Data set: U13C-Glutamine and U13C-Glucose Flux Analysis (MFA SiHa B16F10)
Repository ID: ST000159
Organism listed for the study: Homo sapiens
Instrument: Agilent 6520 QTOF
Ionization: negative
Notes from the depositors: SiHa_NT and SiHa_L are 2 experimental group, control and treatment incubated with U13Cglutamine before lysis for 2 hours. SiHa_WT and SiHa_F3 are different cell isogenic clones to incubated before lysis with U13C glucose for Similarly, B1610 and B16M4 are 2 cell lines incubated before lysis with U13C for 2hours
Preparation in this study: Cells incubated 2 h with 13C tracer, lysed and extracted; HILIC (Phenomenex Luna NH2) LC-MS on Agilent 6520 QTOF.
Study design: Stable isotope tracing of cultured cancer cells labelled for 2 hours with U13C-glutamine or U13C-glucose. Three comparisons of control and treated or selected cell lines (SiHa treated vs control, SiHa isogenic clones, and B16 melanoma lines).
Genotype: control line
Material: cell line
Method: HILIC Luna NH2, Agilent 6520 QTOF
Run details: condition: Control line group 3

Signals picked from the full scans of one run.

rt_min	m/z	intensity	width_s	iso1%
20.39	402.995	6.7e3	26	-
20.40	520.918	7.8e3	25	-
20.42	487.978	7.7e3	23	30
20.42	504.940	4.5e3	25	-
20.44	482.961	2.1e4	26	-
20.52	527.964	1.2e4	30	25
20.54	506.989	7.7e3	30	-
20.55	426.022	1.5e4	28	16
20.55	565.925	6.6e3	31	-
20.59	543.943	2.0e4	30	-
20.59	346.056	5.8e3	30	22
20.59	581.900	4.7e3	31	-
20.60	505.988	5.4e4	29	-
20.62	511.004	9.2e3	30	16
20.67	980.016	2.3e5	4	21
20.67	119.036	5.5e4	4	-
20.67	805.985	3.0e4	4	16
20.67	1040.038	1.6e4	3	26
20.67	705.989	4.1e3	5	-
20.69	965.998	5.4e3	4	59
20.87	234.922	4.9e3	71	-
20.92	119.036	8.0e4	3	8
20.92	805.984	5.3e4	3	17
20.92	996.011	5.7e3	5	22
20.92	880.023	4.8e3	3	-
20.92	691.973	3.9e3	6	-
20.94	980.017	4.6e5	3	21
20.94	1040.038	4.0e4	3	24
20.94	965.999	1.3e4	3	52
20.94	955.971	1.1e4	5	22
20.94	705.990	7.3e3	3	-
20.94	983.000	6.5e3	3	20
20.94	999.921	4.9e3	4	32
21.02	270.881	7.8e3	434	-
21.32	393.961	6.5e3	22	-
21.50	521.982	6.3e3	24	18
21.72	210.914	1.1e4	408	-
22.07	234.922	5.7e3	77	-
22.09	196.906	4.4e3	379	-
22.27	176.896	4.3e3	138	-
22.30	980.017	2.3e5	4	22
22.30	119.036	4.5e4	4	8
22.30	805.984	2.8e4	4	20
22.30	1040.038	2.3e4	4	23
22.30	965.999	9.9e3	4	49
22.30	982.999	4.9e3	4	22
22.30	705.989	4.6e3	5	-
22.55	980.019	1.7e6	4	22
22.55	955.975	5.6e5	4	19
22.55	1040.042	4.3e5	4	26
22.55	805.987	3.3e5	4	16
22.55	119.036	3.2e5	4	6
22.55	966.003	2.7e5	4	31
22.55	982.997	8.4e4	4	-
22.55	1001.921	6.2e4	4	19
22.55	999.923	6.2e4	4	-
22.55	1176.239	4.0e4	7	-
22.55	705.991	3.6e4	4	-
22.55	996.011	1.5e4	4	21
22.55	880.023	1.3e4	4	-
22.55	1030.015	1.1e4	6	-
22.55	255.233	6.6e3	4	-
22.55	283.264	4.4e3	5	-
23.09	980.018	3.9e5	4	21
23.09	119.036	5.7e4	4	7
23.09	805.985	4.1e4	4	19
23.09	1040.039	3.0e4	4	26
23.09	966.001	1.1e4	4	46
23.09	705.990	5.8e3	4	-
23.09	999.920	5.0e3	4	-
23.09	1001.918	4.9e3	4	13
23.09	983.002	4.8e3	6	-
23.09	880.024	4.4e3	4	-
23.75	1040.039	7.1e3	6	-
23.99	517.851	4.7e3	240	-
24.29	577.819	4.4e3	235	-
24.32	440.872	8.8e3	255	-
24.35	579.815	4.6e3	240	-
24.67	257.924	4.1e3	150	-
24.77	519.849	4.2e3	243	-
24.82	518.849	9.6e3	242	-
24.99	980.016	1.7e5	5	20
24.99	119.036	2.8e4	5	7
24.99	805.985	1.9e4	5	15
25.00	1040.037	8.6e3	6	27
25.37	455.835	4.0e3	243	-
25.44	270.883	4.5e3	7	-
25.60	500.839	5.4e3	241	-
25.62	270.882	4.0e3	29	-
25.90	413.859	4.0e3	15	-
25.99	552.818	5.6e3	245	-
25.99	533.812	4.4e3	252	-
26.00	473.845	9.9e3	250	-
26.04	397.865	1.8e4	261	-
26.05	656.792	4.4e3	226	-
26.09	458.830	4.2e3	250	-
26.17	156.946	8.7e3	433	-
26.17	415.874	4.5e3	257	-
26.20	594.776	4.7e3	251	-
26.22	536.807	6.2e3	255	-
26.32	194.936	8.7e3	137	-
26.32	457.831	5.3e3	248	-
26.34	475.842	1.4e4	257	-
26.37	535.808	7.4e3	242	-
26.40	578.816	9.5e3	241	-
26.45	395.868	1.3e4	261	-
26.50	439.875	4.3e3	253	-
26.52	396.865	5.6e4	261	-
26.52	398.863	1.3e4	258	-
26.54	413.857	4.2e3	36	-
26.57	335.902	1.9e4	257	-
26.57	534.809	1.6e4	260	-
26.57	338.896	1.3e4	259	-
26.57	257.925	4.2e3	135	-
26.60	474.842	3.9e4	256	-
26.60	337.898	1.9e4	258	-
26.60	456.832	1.4e4	255	-
26.62	476.840	1.1e4	251	-
26.64	805.984	8.4e4	3	17
26.64	996.009	6.4e3	5	18
26.65	980.016	6.5e5	4	21
26.65	955.971	1.9e5	3	19
26.65	119.036	1.2e5	4	7
26.65	965.999	7.3e4	3	32
26.65	1040.037	7.3e4	3	26
26.65	982.994	2.0e4	3	20
26.65	1176.234	1.9e4	3	38
26.65	999.919	1.5e4	3	18
26.65	414.874	1.4e4	261	-
26.65	705.990	1.1e4	4	-
26.65	880.022	6.8e3	5	24
26.65	261.061	6.1e3	6	-
26.65	691.973	4.5e3	6	-
26.65	255.231	4.4e3	4	-
26.72	336.898	7.8e4	260	-
26.72	318.888	5.4e3	240	-
26.75	258.921	1.6e4	304	-
26.79	412.824	1.1e4	265	-
26.80	312.898	4.2e3	288	-
26.84	172.958	1.5e5	442	-
26.84	173.958	1.7e4	429	-
26.84	174.955	1.5e4	443	-
26.84	274.881	9.3e3	301	-
26.84	214.913	3.9e3	377	-
26.85	234.921	6.7e3	322	13
26.85	490.801	4.3e3	281	-
26.87	430.834	6.6e3	288	36
26.89	292.891	5.0e4	290	-
26.89	310.902	2.0e4	292	-
26.89	370.868	1.6e4	277	30
26.89	352.858	1.4e4	287	27
26.89	293.891	1.1e4	261	-
26.89	294.889	8.9e3	232	17
26.90	232.924	5.0e4	419	-
26.90	233.924	7.7e3	406	-
26.94	154.947	1.0e5	433	-
26.94	311.902	4.8e3	221	-
26.95	136.937	2.5e4	435	-
26.97	155.947	1.2e4	435	-
27.20	235.182	1.3e4	20	-
27.29	211.080	4.9e4	17	17
27.30	271.101	5.0e4	18	20
27.30	59.016	2.9e4	18	3
27.30	93.036	2.5e4	16	8
27.30	289.058	2.1e4	18	21
27.30	433.293	4.4e3	57	-
27.39	227.202	9.6e3	20	19
27.39	267.150	4.7e3	8	28
27.40	439.113	5.0e3	23	-
27.44	265.148	8.6e4	21	14
27.47	1040.036	8.0e3	4	31
27.47	255.233	4.5e3	20	-
27.47	965.998	4.5e3	4	69
27.49	285.099	3.3e4	19	22
27.49	345.115	8.3e3	17	23
27.57	283.264	4.7e3	23	-
27.65	194.906	6.0e3	65	-
27.69	519.110	5.3e3	27	41
27.74	543.100	8.6e3	28	44
27.74	359.118	6.4e3	20	-
27.82	405.156	1.8e5	22	31
27.82	465.170	3.5e4	21	35
27.84	441.132	4.3e4	20	33
27.85	408.158	4.9e3	24	-
27.99	306.076	3.9e3	103	-
28.20	479.174	8.8e3	27	44
28.25	396.865	6.4e3	176	33
28.25	474.842	4.6e3	161	-
28.29	263.006	8.6e3	174	-
28.35	1040.036	7.4e3	5	28
28.35	966.000	5.2e3	4	-
28.59	409.244	4.8e3	55	40
28.62	391.289	2.7e4	46	-
28.69	331.267	2.9e4	50	25
28.69	392.291	8.0e3	42	-
28.72	635.208	1.2e4	33	-
28.75	637.207	6.9e3	33	43
28.77	599.231	2.2e4	37	48
28.80	636.211	6.3e3	35	-
29.29	885.549	4.4e3	23	-
